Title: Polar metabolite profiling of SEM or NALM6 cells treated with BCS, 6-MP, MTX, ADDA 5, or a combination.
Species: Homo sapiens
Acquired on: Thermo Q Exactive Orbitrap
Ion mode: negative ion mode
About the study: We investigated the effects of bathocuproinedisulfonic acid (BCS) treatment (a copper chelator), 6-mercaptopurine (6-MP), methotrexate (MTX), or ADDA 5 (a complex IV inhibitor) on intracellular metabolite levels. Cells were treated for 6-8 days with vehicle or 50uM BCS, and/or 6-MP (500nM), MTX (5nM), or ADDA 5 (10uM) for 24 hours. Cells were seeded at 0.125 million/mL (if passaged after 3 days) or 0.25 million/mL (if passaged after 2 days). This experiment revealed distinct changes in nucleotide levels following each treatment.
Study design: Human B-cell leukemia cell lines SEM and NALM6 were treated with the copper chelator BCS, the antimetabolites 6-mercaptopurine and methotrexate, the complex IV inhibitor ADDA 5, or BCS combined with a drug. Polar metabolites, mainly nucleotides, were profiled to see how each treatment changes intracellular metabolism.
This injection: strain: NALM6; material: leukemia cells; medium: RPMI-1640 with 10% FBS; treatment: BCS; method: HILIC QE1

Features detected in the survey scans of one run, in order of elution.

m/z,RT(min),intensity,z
153.031,6.59,1.7e6,-
209.031,6.59,1.6e6,-
85.030,6.59,1.5e6,-
151.997,6.59,1.2e6,-
100.041,6.59,1.1e6,-
112.988,6.59,9.6e5,-
126.020,6.59,9.1e5,-
83.014,6.59,9.0e5,-
189.052,6.59,7.9e5,-
166.015,6.59,7.9e5,-
102.020,6.59,7.6e5,-
161.009,6.59,7.2e5,-
116.983,6.59,6.1e5,-
71.014,6.59,6.0e5,-
144.030,6.59,5.4e5,-
76.970,6.59,5.3e5,-
152.059,6.59,5.1e5,-
294.084,6.59,5.0e5,-
96.970,6.59,4.5e5,-
132.019,6.59,4.2e5,-
325.998,6.59,4.1e5,-
72.993,6.59,3.8e5,-
131.035,6.59,3.5e5,-
82.030,6.65,9.5e5,-
155.018,6.65,5.3e5,-
362.085,6.66,4.3e5,-
350.976,6.67,2.2e6,-
362.042,6.70,1.7e6,-
465.070,6.70,7.1e5,1
378.049,6.70,7.1e5,1
333.028,6.70,4.1e5,-
373.071,6.70,3.9e5,-
393.050,6.70,3.5e5,-
327.057,6.73,3.8e6,-
355.052,6.73,2.1e6,1
167.005,6.73,2.0e6,-
110.991,6.73,2.0e6,-
162.041,6.73,1.9e6,-
431.077,6.73,1.7e6,-
168.013,6.73,1.3e6,-
323.062,6.73,1.2e6,1
246.062,6.73,1.2e6,-
233.031,6.73,1.1e6,-
171.030,6.73,1.0e6,-
376.050,6.73,9.8e5,-
274.001,6.73,9.7e5,-
219.051,6.73,9.5e5,-
119.035,6.73,9.4e5,-
403.556,6.73,9.1e5,-
277.057,6.73,8.8e5,-
330.047,6.73,8.8e5,-
250.065,6.73,8.1e5,-
157.062,6.73,8.0e5,-
293.176,6.73,7.8e5,-
121.041,6.73,7.7e5,-
318.083,6.73,7.4e5,-
329.073,6.73,6.8e5,-
245.031,6.73,6.7e5,-
163.077,6.73,6.5e5,-
259.046,6.73,6.5e5,-
292.068,6.73,6.4e5,-
234.062,6.73,6.4e5,-
242.177,6.73,5.9e5,-
135.056,6.73,5.5e5,-
305.052,6.73,5.1e5,-
345.075,6.73,4.9e5,-
274.058,6.73,4.5e5,-
192.030,6.73,4.3e5,-
431.094,6.73,3.9e5,-
242.982,6.73,3.7e5,-
248.078,6.73,3.6e5,-
182.046,6.73,3.4e5,-
121.030,6.73,3.4e5,-
227.005,6.73,3.4e5,-
169.992,6.75,5.0e6,-
291.053,6.75,4.6e6,1
229.987,6.75,4.1e6,1
369.014,6.75,3.7e6,-
154.981,6.75,3.6e6,-
261.967,6.75,3.1e6,-
229.959,6.75,3.1e6,-
276.988,6.75,3.1e6,-
364.991,6.75,3.1e6,-
109.041,6.75,2.7e6,-
365.054,6.75,2.6e6,1
138.002,6.75,2.6e6,-
141.019,6.75,2.5e6,-
181.992,6.75,2.5e6,-
155.993,6.75,2.5e6,-
293.069,6.75,2.1e6,1
338.078,6.75,2.1e6,-
233.972,6.75,2.1e6,-
262.062,6.75,2.0e6,-
229.977,6.75,2.0e6,-
381.049,6.75,1.9e6,1
152.989,6.75,1.9e6,-
195.051,6.75,1.9e6,-
122.991,6.75,1.8e6,-
201.982,6.75,1.8e6,-
277.038,6.75,1.7e6,-
260.993,6.75,1.7e6,-
382.966,6.75,1.6e6,1
153.020,6.75,1.6e6,-
249.043,6.75,1.6e6,-
426.938,6.75,1.5e6,-
217.977,6.75,1.5e6,-
231.051,6.75,1.5e6,-
353.054,6.75,1.4e6,1
175.025,6.75,1.4e6,-
275.980,6.75,1.4e6,-
303.975,6.75,1.4e6,-
277.962,6.75,1.4e6,-
202.036,6.75,1.3e6,-
410.961,6.75,1.2e6,-
168.984,6.75,1.2e6,-
185.987,6.75,1.2e6,-
367.070,6.75,1.2e6,-
198.005,6.75,1.2e6,-
123.015,6.75,1.2e6,-
290.057,6.75,1.2e6,-
201.041,6.75,1.2e6,-
185.969,6.75,1.1e6,-
277.944,6.75,1.1e6,-
305.033,6.75,1.1e6,-
275.014,6.75,1.1e6,-
273.977,6.75,1.0e6,-
232.974,6.75,1.0e6,-
165.047,6.75,8.7e5,-
380.065,6.75,8.6e5,-
205.987,6.75,8.5e5,-
350.054,6.75,8.2e5,-
261.981,6.75,8.0e5,-
189.041,6.75,7.3e5,-
303.036,6.75,7.3e5,-
373.948,6.75,7.2e5,-
380.053,6.75,6.4e5,-
305.024,6.75,6.4e5,-
123.057,6.75,6.3e5,-
247.063,6.75,6.3e5,-
217.036,6.75,6.3e5,-
247.027,6.75,6.0e5,-
228.013,6.75,5.9e5,-
239.004,6.75,5.9e5,-
233.982,6.75,5.8e5,-
383.065,6.75,5.8e5,-
291.073,6.75,5.7e5,-
165.021,6.75,5.5e5,-
328.014,6.75,5.4e5,-
278.013,6.75,5.3e5,-
276.041,6.75,5.2e5,-
377.054,6.75,5.0e5,-
352.058,6.75,5.0e5,-
213.992,6.75,5.0e5,-
228.997,6.75,4.9e5,-
405.068,6.75,4.8e5,-
161.036,6.75,4.6e5,-
244.046,6.75,4.4e5,-
377.993,6.75,4.3e5,-
243.051,6.75,4.1e5,-
467.086,6.75,4.0e5,-
233.048,6.75,4.0e5,-
287.041,6.75,3.8e5,-
275.022,6.75,3.7e5,-
277.996,6.75,3.7e5,-
251.998,6.75,3.6e5,-
231.955,6.75,3.5e5,-
213.041,6.75,3.4e5,-
349.014,6.77,6.4e5,-
211.002,6.78,3.2e6,-
135.024,6.78,1.3e6,-
170.010,6.78,9.4e5,-
790.939,6.78,9.3e5,-
343.034,6.78,7.5e5,-
183.013,6.78,7.4e5,-
322.981,6.78,6.5e5,-
200.018,6.78,5.9e5,-
169.008,6.78,4.6e5,-
356.111,6.78,4.6e5,-
165.067,6.78,4.5e5,-
349.058,6.78,4.5e5,-
404.058,6.78,4.4e5,-
157.123,6.78,4.4e5,-
197.003,6.78,4.3e5,-
325.059,6.78,3.8e5,-
595.110,6.78,3.7e5,-
563.949,6.78,3.5e5,-
377.035,6.80,4.9e5,-
428.095,6.80,4.8e5,-
101.025,6.81,4.7e6,-
75.009,6.81,4.3e6,-
104.007,6.81,3.6e6,-
154.999,6.81,3.2e6,-
316.991,6.81,2.9e6,1
355.052,6.81,2.8e6,1
341.975,6.81,2.8e6,-
142.999,6.81,2.6e6,-
117.019,6.81,2.5e6,-
350.976,6.81,2.5e6,1
329.073,6.81,2.0e6,-
365.084,6.81,1.8e6,1
255.233,6.81,1.7e6,-
293.050,6.81,1.5e6,-
106.041,6.81,1.5e6,-
189.021,6.81,1.3e6,-
71.014,6.81,1.3e6,-
351.055,6.81,1.3e6,-
83.025,6.81,1.3e6,-
291.084,6.81,1.2e6,-
85.030,6.81,1.2e6,-
105.008,6.81,1.1e6,-
174.041,6.81,1.1e6,-
98.025,6.81,9.3e5,-
283.265,6.81,8.7e5,-
371.029,6.81,8.3e5,-
315.034,6.81,7.9e5,-
258.023,6.81,7.8e5,-
118.015,6.81,7.8e5,-
302.053,6.81,7.6e5,-
157.012,6.81,6.8e5,-
100.041,6.81,6.1e5,-
273.073,6.81,6.0e5,-
446.991,6.81,5.8e5,1
212.075,6.81,5.5e5,-
365.013,6.81,5.5e5,-
322.994,6.81,5.4e5,-
265.057,6.81,4.1e5,-
458.116,6.81,3.8e5,-
337.089,6.81,3.8e5,-
151.052,6.81,3.6e5,-
393.040,6.81,3.4e5,-
135.035,6.83,2.7e6,-
341.019,6.86,5.2e6,1
339.074,6.86,3.9e6,1
321.045,6.86,3.6e6,1
335.018,6.86,3.1e6,1
291.053,6.86,2.7e6,1
313.024,6.86,2.6e6,1
307.990,6.86,1.9e6,1
323.008,6.86,1.8e6,1
262.062,6.86,1.5e6,-
431.077,6.86,1.3e6,-
276.988,6.86,1.3e6,-
76.988,6.86,1.3e6,-
487.041,6.86,1.3e6,1
382.966,6.86,1.2e6,1
365.054,6.86,1.2e6,-
293.069,6.86,1.1e6,-
426.938,6.86,1.0e6,1
353.054,6.86,1.0e6,1
118.027,6.86,1.0e6,-
515.035,6.86,9.4e5,1
247.046,6.86,9.3e5,-
338.078,6.86,7.8e5,-
277.038,6.86,7.7e5,-
293.177,6.86,7.4e5,-
247.027,6.86,7.3e5,-
418.996,6.86,7.2e5,-
322.003,6.86,6.7e5,-
459.046,6.86,6.7e5,1
305.033,6.86,6.7e5,-
295.013,6.86,6.5e5,-
290.057,6.86,6.1e5,-
351.003,6.86,5.6e5,-
364.042,6.86,5.4e5,-
356.111,6.86,5.0e5,-
394.939,6.86,4.9e5,-
249.043,6.86,4.9e5,-
391.002,6.86,4.8e5,-
305.024,6.86,4.8e5,-
353.019,6.86,4.5e5,-
311.089,6.86,4.4e5,-
291.072,6.86,4.2e5,-
274.058,6.86,3.7e5,-
370.016,6.86,3.5e5,-
132.030,6.86,3.4e5,-
123.999,6.89,4.1e6,-
106.996,6.89,3.6e6,-
229.959,6.89,2.0e6,1
135.037,6.89,1.2e6,-
307.067,6.89,6.1e5,-
135.072,6.89,5.8e5,-
151.994,6.89,4.8e5,-
198.986,6.89,4.4e5,-
248.973,6.89,4.3e5,-
156.002,6.89,3.4e5,-
261.967,6.91,3.2e6,-
229.977,6.91,1.7e6,-
233.972,6.91,1.6e6,-
277.962,6.91,1.4e6,-
410.961,6.91,1.2e6,1
277.944,6.91,1.0e6,-
275.980,6.91,7.5e5,-
232.974,6.91,4.5e5,-
100.017,6.91,4.5e5,-
261.949,6.91,4.4e5,-
73.017,6.94,3.2e6,-
174.017,6.94,1.3e6,-
99.033,6.94,4.1e5,-
138.986,7.02,4.3e6,-
106.996,7.02,4.2e6,-
123.999,7.02,4.1e6,-
245.044,7.02,3.2e6,1
89.025,7.02,3.1e6,-
327.057,7.02,2.9e6,-
321.045,7.02,2.8e6,-
349.040,7.02,2.5e6,-
249.062,7.02,2.5e6,-
336.063,7.02,2.2e6,-
342.979,7.02,2.2e6,-
152.989,7.02,2.1e6,-
167.005,7.02,2.1e6,-
174.041,7.02,1.9e6,-
350.976,7.02,1.9e6,1
181.992,7.02,1.8e6,-
255.233,7.02,1.8e6,1
261.062,7.02,1.7e6,-
664.119,7.02,1.7e6,1
110.991,7.02,1.7e6,-
206.031,7.02,1.6e6,-
229.987,7.02,1.5e6,1
320.063,7.02,1.4e6,-
229.977,7.02,1.4e6,-
364.991,7.02,1.3e6,-
431.077,7.02,1.3e6,1
122.025,7.02,1.3e6,-
293.050,7.02,1.2e6,-
355.052,7.02,1.2e6,-
162.041,7.02,1.2e6,-
202.036,7.02,1.1e6,-
366.971,7.02,1.1e6,-
170.010,7.02,1.1e6,-
275.003,7.02,1.1e6,1
291.084,7.02,9.7e5,-
189.021,7.02,9.6e5,-
381.049,7.02,8.8e5,-
122.991,7.02,8.5e5,-
340.967,7.02,8.1e5,-
229.959,7.02,7.7e5,-
382.966,7.02,7.7e5,-
230.067,7.02,7.2e5,-
323.062,7.02,7.0e5,-
189.041,7.02,7.0e5,-
302.052,7.02,7.0e5,-
273.977,7.02,6.9e5,-
263.041,7.02,6.9e5,-
171.030,7.02,6.8e5,-
331.556,7.02,6.6e5,-
283.265,7.02,6.4e5,-
684.959,7.02,6.2e5,-
198.986,7.02,6.2e5,-
260.994,7.02,6.0e5,-
231.051,7.02,6.0e5,-
183.013,7.02,5.9e5,-
329.073,7.02,5.7e5,-
134.047,7.02,5.4e5,-
322.981,7.02,5.4e5,-
380.986,7.02,5.3e5,1
259.046,7.02,5.3e5,-
252.981,7.02,5.2e5,-
169.008,7.02,5.1e5,-
222.990,7.02,5.1e5,-
140.035,7.02,5.0e5,-
144.031,7.02,4.9e5,-
428.095,7.02,4.8e5,-
277.038,7.02,4.8e5,-
157.124,7.02,4.7e5,-
275.014,7.02,4.7e5,-
111.020,7.02,4.5e5,-
275.980,7.02,4.5e5,-
219.051,7.02,4.4e5,-
177.031,7.02,4.3e5,-
153.020,7.02,4.3e5,-
365.013,7.02,4.3e5,-
242.177,7.02,4.1e5,-
330.047,7.02,4.0e5,-
318.083,7.02,3.9e5,-
297.985,7.02,3.8e5,-
357.058,7.02,3.8e5,-
158.046,7.02,3.8e5,-
246.062,7.02,3.8e5,-
167.018,7.02,3.7e5,-
161.026,7.02,3.7e5,-
124.988,7.02,3.7e5,-
226.018,7.02,3.5e5,-
234.062,7.02,3.5e5,-
259.057,7.02,3.4e5,-
101.025,7.05,4.4e6,-
181.072,7.05,3.9e6,-
111.009,7.05,3.0e6,-
71.014,7.05,1.8e6,-
118.015,7.05,1.7e6,-
209.031,7.05,1.6e6,-
85.030,7.05,1.4e6,-
80.965,7.05,1.3e6,-
116.983,7.05,1.3e6,-
142.981,7.05,1.2e6,-
83.025,7.05,1.1e6,-
112.988,7.05,1.1e6,-
83.014,7.05,8.5e5,-
100.041,7.05,8.4e5,-
